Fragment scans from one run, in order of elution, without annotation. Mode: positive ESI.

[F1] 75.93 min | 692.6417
BEGIN PEAKS
93.957|0.33;
143.183|0.47;
183.040|0.33;
184.075|1.00;
187.806|0.26;
187.893|0.27;
272.738|0.33;
339.932|0.28;
455.428|0.29;
456.158|0.30;
461.135|0.28;
658.345|0.28
END PEAKS

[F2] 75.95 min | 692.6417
BEGIN PEAKS
283.236|0.07;
302.375|0.07;
369.388|0.28;
423.509|0.08;
507.561|0.08;
535.439|0.08;
621.772|0.08;
630.375|0.11;
632.411|0.09;
640.375|0.14;
657.743|0.08;
662.873|0.07;
674.772|0.64;
675.706|1.00
END PEAKS

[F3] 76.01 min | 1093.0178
BEGIN PEAKS
423.485|0.47;
479.569|0.71;
651.629|0.80;
679.693|1.00;
707.751|0.74;
763.830|0.60;
777.783|0.60;
805.890|0.50;
819.825|0.76;
833.943|0.76;
847.882|0.87;
875.879|0.56;
889.791|0.73;
903.848|0.49
END PEAKS

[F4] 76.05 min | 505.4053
BEGIN PEAKS
227.219|0.04;
253.109|0.07;
283.223|0.05;
433.489|0.11;
443.442|0.04;
445.417|0.09;
449.494|0.07;
459.994|0.05;
463.535|0.06;
469.569|0.05;
478.152|0.13;
486.776|0.06;
487.441|0.30;
488.366|1.00
END PEAKS

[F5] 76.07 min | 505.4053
BEGIN PEAKS
235.285|0.06;
249.316|0.06;
253.107|0.14;
268.953|0.06;
280.837|0.05;
283.196|0.09;
295.349|0.05;
416.893|0.04;
463.494|0.07;
469.475|0.07;
478.415|0.15;
487.438|0.63;
488.410|1.00;
496.479|0.04
END PEAKS

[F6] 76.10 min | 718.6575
BEGIN PEAKS
183.972|0.11;
421.353|0.07;
488.515|0.06;
547.705|0.15;
577.578|0.44;
589.360|0.08;
591.633|0.07;
629.268|0.07;
658.620|0.09;
660.525|0.15;
664.702|0.10;
683.675|0.13;
700.672|1.00;
701.542|0.46
END PEAKS

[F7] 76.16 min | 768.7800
BEGIN PEAKS
298.316|0.52;
325.275|0.57;
326.397|0.68;
354.391|0.74;
424.426|0.45;
452.477|0.87;
480.559|1.00;
487.279|0.47;
495.484|0.96;
508.537|0.77;
509.553|0.99;
523.535|0.52;
627.542|0.98;
751.780|0.46
END PEAKS

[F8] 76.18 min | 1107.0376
BEGIN PEAKS
423.426|0.20;
451.540|0.18;
479.556|0.17;
665.722|0.15;
693.726|0.19;
721.711|0.31;
777.739|0.13;
805.741|0.50;
819.823|0.15;
833.781|1.00;
847.811|0.14;
861.801|0.40;
875.893|0.20;
889.883|0.24
END PEAKS

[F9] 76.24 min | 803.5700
BEGIN PEAKS
203.111|0.12;
204.135|0.08;
219.113|1.00;
220.082|0.61;
221.099|0.25;
551.323|0.08;
561.385|0.04;
730.532|0.11;
743.564|0.06;
767.869|0.07;
768.885|0.06;
784.994|0.21;
785.853|0.27;
786.576|0.56
END PEAKS

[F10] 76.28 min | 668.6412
BEGIN PEAKS
255.319|0.21;
283.345|0.26;
285.277|0.13;
311.244|0.36;
369.372|0.73;
416.093|0.15;
417.112|0.23;
451.534|0.17;
623.374|1.00;
626.080|0.32;
632.674|0.14;
650.646|1.00;
651.538|0.38;
652.467|0.27
END PEAKS

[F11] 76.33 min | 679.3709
BEGIN PEAKS
184.113|0.14;
198.027|0.10;
255.218|0.08;
380.396|0.11;
423.267|0.12;
524.746|0.11;
547.335|0.10;
607.715|0.22;
622.798|0.18;
623.495|0.11;
642.785|0.08;
661.015|0.43;
661.627|0.60;
662.468|1.00
END PEAKS

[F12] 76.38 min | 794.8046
BEGIN PEAKS
95.086|0.09;
121.103|0.07;
123.025|0.09;
184.075|1.00;
264.270|0.14;
271.071|0.07;
293.859|0.07;
380.207|0.06;
521.461|0.19;
523.477|0.19;
525.167|0.11;
549.491|0.15;
580.661|0.07;
653.566|0.08
END PEAKS

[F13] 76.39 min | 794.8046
BEGIN PEAKS
311.295|0.23;
325.390|0.75;
353.370|0.58;
381.438|0.52;
409.486|0.27;
465.546|0.24;
479.544|0.94;
507.582|0.88;
521.610|1.00;
523.594|0.59;
535.651|0.34;
549.548|0.21;
653.579|0.67;
776.884|0.21
END PEAKS

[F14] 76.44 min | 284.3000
BEGIN PEAKS
112.116|0.04;
125.151|0.02;
129.157|0.04;
130.163|0.03;
171.155|0.02;
172.183|0.04;
177.141|0.03;
228.235|0.04;
247.255|0.08;
248.261|0.13;
249.257|0.56;
256.263|0.11;
266.295|0.28;
267.303|1.00
END PEAKS

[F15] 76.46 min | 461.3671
BEGIN PEAKS
83.073|0.06;
99.106|0.37;
113.106|0.03;
141.083|0.68;
148.987|0.11;
155.084|0.57;
289.084|1.00;
303.117|0.73;
307.190|0.45;
321.210|0.32;
405.317|0.03;
425.420|0.05;
443.317|0.22;
444.343|0.05
END PEAKS

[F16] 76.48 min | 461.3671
BEGIN PEAKS
85.098|0.24;
99.047|0.37;
141.115|0.64;
149.066|0.11;
155.092|0.46;
289.155|1.00;
302.374|0.06;
303.165|0.52;
307.210|0.47;
321.232|0.21;
425.418|0.05;
433.217|0.06;
443.334|0.24;
444.345|0.05
END PEAKS

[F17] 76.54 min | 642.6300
BEGIN PEAKS
169.005|0.08;
191.155|0.08;
195.076|0.33;
317.085|0.08;
369.450|0.10;
423.359|0.08;
534.482|0.08;
537.483|0.18;
582.485|0.31;
587.540|0.11;
596.663|0.13;
607.534|0.10;
624.564|0.77;
625.579|1.00
END PEAKS

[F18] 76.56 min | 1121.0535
BEGIN PEAKS
451.519|0.47;
479.558|0.61;
507.687|0.65;
651.649|0.38;
679.725|0.82;
707.623|1.00;
735.762|0.87;
763.757|0.56;
791.860|0.40;
819.817|0.55;
833.860|0.57;
847.854|0.89;
861.847|0.47;
875.924|0.35
END PEAKS

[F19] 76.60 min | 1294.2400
BEGIN PEAKS
507.509|0.22;
789.419|0.26;
871.908|0.18;
937.097|0.18;
1013.367|0.18;
1039.953|0.26;
1040.821|0.26;
1042.076|1.00;
1042.901|0.50;
1082.041|0.34;
1096.204|0.40;
1110.143|0.20;
1110.944|0.23;
1234.188|0.35
END PEAKS

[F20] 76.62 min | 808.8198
BEGIN PEAKS
119.089|0.04;
123.118|0.05;
184.075|1.00;
193.824|0.04;
223.087|0.04;
339.320|0.04;
353.792|0.04;
407.409|0.04;
409.966|0.04;
535.478|0.14;
537.496|0.13;
549.495|0.12;
563.509|0.06;
698.331|0.04
END PEAKS

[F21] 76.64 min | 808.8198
BEGIN PEAKS
311.332|0.29;
339.323|0.18;
367.387|0.38;
395.365|0.43;
423.467|1.00;
451.480|0.58;
479.562|0.51;
493.538|0.19;
507.584|0.31;
521.515|0.19;
535.557|0.78;
537.579|0.27;
549.648|0.19;
791.620|0.20
END PEAKS

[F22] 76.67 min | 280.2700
BEGIN PEAKS
95.087|0.06;
109.102|0.06;
114.093|0.04;
123.118|0.05;
128.108|0.05;
142.124|0.04;
149.134|0.04;
151.150|0.04;
163.150|0.04;
165.166|0.06;
179.181|0.04;
245.229|0.33;
263.240|0.55;
280.267|1.00
END PEAKS

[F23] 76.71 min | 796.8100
BEGIN PEAKS
326.376|0.34;
353.349|0.56;
354.313|0.81;
382.405|0.71;
411.470|0.35;
424.507|0.52;
452.489|0.62;
453.480|0.59;
481.583|1.00;
508.536|0.68;
509.663|0.87;
523.667|0.91;
537.602|0.79;
551.661|0.77
END PEAKS

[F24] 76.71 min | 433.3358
BEGIN PEAKS
98.985|1.00;
109.102|0.03;
147.118|0.28;
149.025|0.55;
176.994|0.03;
189.166|0.05;
208.955|0.09;
210.952|0.13;
215.146|0.05;
223.054|0.08;
245.000|0.50;
321.032|0.18;
377.096|0.34;
417.935|0.03
END PEAKS

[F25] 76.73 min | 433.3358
BEGIN PEAKS
85.117|0.44;
99.078|0.18;
127.106|0.63;
141.139|0.72;
148.950|0.15;
245.068|0.13;
275.186|1.00;
289.182|0.78;
293.187|0.35;
307.150|0.34;
320.990|0.52;
323.009|0.24;
377.088|0.61;
415.319|0.23
END PEAKS

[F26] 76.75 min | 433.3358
BEGIN PEAKS
85.103|0.50;
127.102|0.58;
141.182|0.56;
149.002|0.26;
275.104|0.93;
289.158|1.00;
293.251|0.28;
307.222|0.26;
320.940|0.36;
322.904|0.19;
335.184|0.11;
377.109|0.60;
415.376|0.24;
416.364|0.16
END PEAKS

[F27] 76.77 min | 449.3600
BEGIN PEAKS
99.129|0.27;
141.150|0.77;
142.150|0.46;
143.109|0.15;
150.084|0.09;
289.209|0.23;
290.172|0.83;
291.113|1.00;
308.230|0.26;
309.267|0.57;
389.228|0.12;
393.116|0.11;
431.338|0.31;
432.206|0.09
END PEAKS

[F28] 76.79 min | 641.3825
BEGIN PEAKS
97.943|0.42;
129.933|0.39;
163.972|0.35;
195.037|1.00;
197.130|0.44;
281.050|0.45;
488.498|0.40;
498.909|0.40;
554.997|0.48;
562.720|0.40;
587.857|0.45
END PEAKS

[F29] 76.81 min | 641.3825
BEGIN PEAKS
194.989|1.00;
325.190|0.10;
333.019|0.12;
340.071|0.09;
437.283|0.11;
447.402|0.10;
493.117|0.09;
567.514|0.15;
580.483|0.11;
585.361|0.27;
606.377|0.12;
607.701|0.19;
623.523|0.90;
624.503|0.36
END PEAKS

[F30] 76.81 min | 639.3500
BEGIN PEAKS
167.825|0.04;
201.885|0.04;
259.867|0.04;
338.863|0.04;
389.295|0.04;
394.097|0.04;
394.952|0.04;
395.093|0.05;
435.887|0.04;
526.189|0.11;
527.192|0.15;
582.251|0.26;
583.254|1.00;
616.189|0.04
END PEAKS

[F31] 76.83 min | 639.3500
BEGIN PEAKS
195.145|0.02;
283.328|0.02;
387.366|0.02;
433.296|0.03;
515.594|0.03;
582.243|0.33;
583.291|1.00;
584.321|0.03;
620.713|0.03;
621.536|0.11;
622.384|0.49
END PEAKS

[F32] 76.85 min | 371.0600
BEGIN PEAKS
128.964|0.11;
147.097|0.08;
195.077|0.16;
234.282|0.08;
244.149|0.17;
258.233|0.08;
259.170|0.30;
260.242|0.09;
288.261|0.12;
294.970|0.10;
310.975|0.08;
328.960|1.00;
353.162|0.22;
355.068|0.30
END PEAKS

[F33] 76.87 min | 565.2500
BEGIN PEAKS
95.087|0.03;
271.208|0.02;
281.298|0.20;
282.282|1.00;
299.309|0.33;
309.330|0.20;
310.314|0.99;
327.340|0.27;
377.099|0.02;
509.190|0.02;
565.256|0.03
END PEAKS

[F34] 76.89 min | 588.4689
BEGIN PEAKS
136.868|0.87;
142.124|0.79;
148.817|0.69;
159.081|0.80;
184.207|1.00;
275.917|0.66;
435.344|0.80;
446.727|0.78;
525.961|0.90;
530.571|0.76
END PEAKS

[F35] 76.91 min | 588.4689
BEGIN PEAKS
128.037|0.22;
142.050|0.99;
324.354|0.17;
397.344|0.19;
461.799|0.28;
525.516|0.16;
528.524|0.15;
552.531|0.22;
553.316|0.22;
554.654|0.15;
569.909|0.42;
570.578|1.00;
571.443|0.57;
572.167|0.17
END PEAKS

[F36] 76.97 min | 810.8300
BEGIN PEAKS
95.086|0.12;
109.102|0.09;
143.040|0.05;
176.928|0.05;
184.075|1.00;
226.834|0.06;
230.117|0.05;
243.073|0.06;
268.813|0.06;
486.769|0.05;
537.497|0.18;
724.462|0.05;
791.843|0.06;
797.412|0.05
END PEAKS

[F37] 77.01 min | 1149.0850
BEGIN PEAKS
423.454|0.49;
451.449|0.78;
479.554|0.41;
507.565|0.38;
679.717|0.33;
707.677|0.69;
735.720|0.55;
763.708|0.98;
791.764|0.34;
819.828|0.45;
833.894|0.33;
847.900|1.00;
861.827|0.40;
875.939|0.94
END PEAKS

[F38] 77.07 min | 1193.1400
BEGIN PEAKS
889.918|0.09;
890.934|0.58;
891.894|1.00;
892.600|0.03;
917.977|0.03;
918.940|0.22;
919.999|0.40
END PEAKS

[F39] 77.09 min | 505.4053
BEGIN PEAKS
119.160|0.03;
137.143|0.04;
227.179|0.03;
235.114|0.11;
253.069|0.03;
311.333|0.07;
321.275|0.03;
341.421|0.05;
445.527|0.03;
447.449|0.06;
478.095|0.16;
487.428|0.44;
488.396|1.00;
489.424|0.04
END PEAKS

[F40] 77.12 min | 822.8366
BEGIN PEAKS
353.357|0.41;
381.381|0.52;
395.468|0.27;
409.431|0.72;
423.452|0.63;
437.450|0.78;
451.468|1.00;
465.481|0.44;
479.537|0.96;
493.526|0.24;
507.559|0.66;
535.656|0.20;
549.632|0.23;
551.626|0.24
END PEAKS

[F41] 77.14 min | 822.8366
BEGIN PEAKS
353.406|0.46;
367.417|0.17;
381.391|0.52;
395.422|0.26;
409.433|0.64;
423.471|0.63;
437.478|0.80;
451.470|0.86;
465.495|0.40;
479.558|1.00;
507.547|0.72;
535.693|0.14;
549.542|0.15;
551.551|0.16
END PEAKS

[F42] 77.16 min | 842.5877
BEGIN PEAKS
403.465|0.18;
457.492|0.15;
485.495|0.14;
589.756|0.19;
604.650|0.15;
769.976|0.15;
771.937|0.14;
782.765|0.16;
787.749|0.14;
795.726|0.22;
813.943|0.14;
823.972|1.00;
824.849|0.63;
825.839|0.56
END PEAKS

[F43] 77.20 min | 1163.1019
BEGIN PEAKS
395.416|0.08;
423.502|0.12;
451.540|0.11;
721.714|0.09;
749.749|0.16;
777.887|0.17;
791.761|0.07;
819.932|0.07;
847.811|0.08;
861.862|1.00;
875.985|0.07;
889.902|0.83;
903.929|0.09;
917.913|0.11
END PEAKS

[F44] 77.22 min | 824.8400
BEGIN PEAKS
354.382|0.40;
381.409|0.26;
382.459|0.48;
410.491|0.46;
424.491|0.31;
438.443|0.37;
452.508|0.49;
466.567|0.26;
480.543|0.51;
481.538|0.50;
508.564|0.42;
537.603|0.30;
551.560|1.00;
565.635|0.24
END PEAKS

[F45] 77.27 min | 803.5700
BEGIN PEAKS
203.080|0.10;
219.151|0.86;
220.220|1.00;
221.198|0.20;
505.388|0.08;
561.358|0.11;
618.385|0.09;
621.765|0.08;
709.422|0.09;
729.828|0.18;
730.579|0.13;
784.538|0.14;
785.752|0.68;
786.653|0.75
END PEAKS

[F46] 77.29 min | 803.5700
BEGIN PEAKS
219.232|0.99;
220.111|0.91;
221.141|0.12;
327.153|0.07;
506.273|0.09;
556.604|0.07;
560.319|0.07;
709.418|0.07;
729.631|0.06;
730.498|0.06;
757.408|0.07;
784.977|0.19;
786.360|1.00;
787.053|0.08
END PEAKS

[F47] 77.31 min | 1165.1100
BEGIN PEAKS
437.489|0.12;
451.690|0.12;
723.774|0.15;
750.742|0.15;
751.728|0.23;
778.940|0.18;
808.013|0.12;
862.052|0.22;
862.938|0.51;
863.972|1.00;
890.932|0.50;
891.943|0.86;
920.110|0.19;
1147.393|0.12
END PEAKS

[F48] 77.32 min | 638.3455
BEGIN PEAKS
337.027|0.04;
393.090|0.08;
394.094|0.07;
525.185|0.08;
526.189|0.25;
581.248|0.14;
582.252|1.00
END PEAKS

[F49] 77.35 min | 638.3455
BEGIN PEAKS
526.182|0.04;
581.294|0.18;
582.256|1.00;
583.232|0.05;
621.315|0.21
END PEAKS

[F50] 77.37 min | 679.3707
BEGIN PEAKS
221.020|0.11;
290.262|0.09;
293.279|0.12;
329.375|0.09;
382.216|0.11;
477.502|0.09;
485.501|0.11;
525.603|0.10;
553.803|0.08;
622.508|0.16;
632.343|0.08;
645.813|0.10;
661.585|0.56;
662.525|1.00
END PEAKS

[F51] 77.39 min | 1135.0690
BEGIN PEAKS
721.763|0.02;
750.056|0.03;
763.924|0.02;
777.744|0.02;
792.002|0.03;
833.859|0.98;
834.646|0.06;
861.914|1.00;
875.827|0.03;
889.929|0.41;
917.874|0.04;
1117.339|0.03
END PEAKS

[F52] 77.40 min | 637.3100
BEGIN PEAKS
393.090|0.06;
525.185|0.18;
581.249|1.00;
637.311|0.38
END PEAKS

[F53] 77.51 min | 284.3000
BEGIN PEAKS
116.115|0.03;
129.146|0.03;
150.178|0.03;
156.205|0.03;
158.176|0.14;
213.246|0.03;
214.238|0.04;
228.196|0.03;
248.233|0.26;
249.234|0.61;
256.285|0.11;
266.266|0.59;
267.238|1.00;
284.299|0.49
END PEAKS

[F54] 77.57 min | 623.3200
BEGIN PEAKS
272.210|0.06;
273.131|0.06;
335.167|0.08;
336.157|0.07;
337.244|0.07;
361.053|0.09;
417.127|0.83;
433.213|0.06;
434.182|0.13;
435.208|0.07;
510.273|0.16;
511.247|0.27;
566.223|0.26;
567.281|1.00
END PEAKS

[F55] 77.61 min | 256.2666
BEGIN PEAKS
74.026|0.06;
116.092|0.13;
130.153|0.12;
153.122|0.11;
172.120|0.07;
180.182|0.14;
183.163|0.12;
196.134|0.32;
198.207|0.07;
212.137|0.19;
214.001|0.13;
228.287|0.19;
238.145|1.00;
239.069|0.36
END PEAKS

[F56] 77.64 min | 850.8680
BEGIN PEAKS
353.309|0.29;
381.346|0.55;
395.395|0.33;
409.432|0.40;
423.468|0.53;
437.468|0.53;
451.502|0.49;
465.562|0.49;
479.580|1.00;
535.661|0.32;
551.595|0.46;
577.576|0.73;
579.676|0.27;
833.943|0.22
END PEAKS

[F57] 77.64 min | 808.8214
BEGIN PEAKS
95.087|0.11;
113.914|0.07;
184.075|1.00;
186.190|0.08;
227.278|0.07;
275.030|0.07;
523.010|0.08;
535.479|0.16;
537.495|0.22;
549.493|0.19;
554.120|0.07;
647.616|0.07;
748.280|0.08;
791.295|0.07
END PEAKS

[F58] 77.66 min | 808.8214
BEGIN PEAKS
367.358|0.22;
381.324|0.14;
395.400|0.35;
423.510|1.00;
451.500|0.48;
479.555|0.43;
507.558|0.31;
509.514|0.15;
523.513|0.15;
535.633|0.42;
537.588|0.76;
549.509|0.31;
563.660|0.14;
790.953|0.24
END PEAKS

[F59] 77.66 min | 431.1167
BEGIN PEAKS
98.985|1.00;
134.861|0.02;
174.150|0.03;
192.125|0.02;
208.955|0.20;
210.953|0.05;
316.928|0.14;
320.926|0.03;
343.015|0.03;
346.876|0.02;
361.032|0.05;
375.178|0.03;
413.082|0.15;
414.076|0.03
END PEAKS

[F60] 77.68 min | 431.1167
BEGIN PEAKS
99.026|0.02;
208.995|0.08;
211.098|0.03;
237.071|0.17;
311.286|0.02;
318.995|0.45;
319.926|0.04;
320.952|1.00;
321.904|0.07;
341.242|0.03;
343.097|0.12;
375.241|0.22;
413.098|0.31;
414.104|0.12
END PEAKS

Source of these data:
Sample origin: Mus musculus
MS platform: LTQ Orbitrap Velos
Preparation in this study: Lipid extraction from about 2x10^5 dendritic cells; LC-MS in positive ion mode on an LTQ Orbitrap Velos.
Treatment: West Nile virus wild type (WNV-NY)
Method: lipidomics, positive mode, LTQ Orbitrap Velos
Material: dendritic cells
Time: 12 h
Project: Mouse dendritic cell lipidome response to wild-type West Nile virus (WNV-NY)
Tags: omics, proteomics, West Nile virus
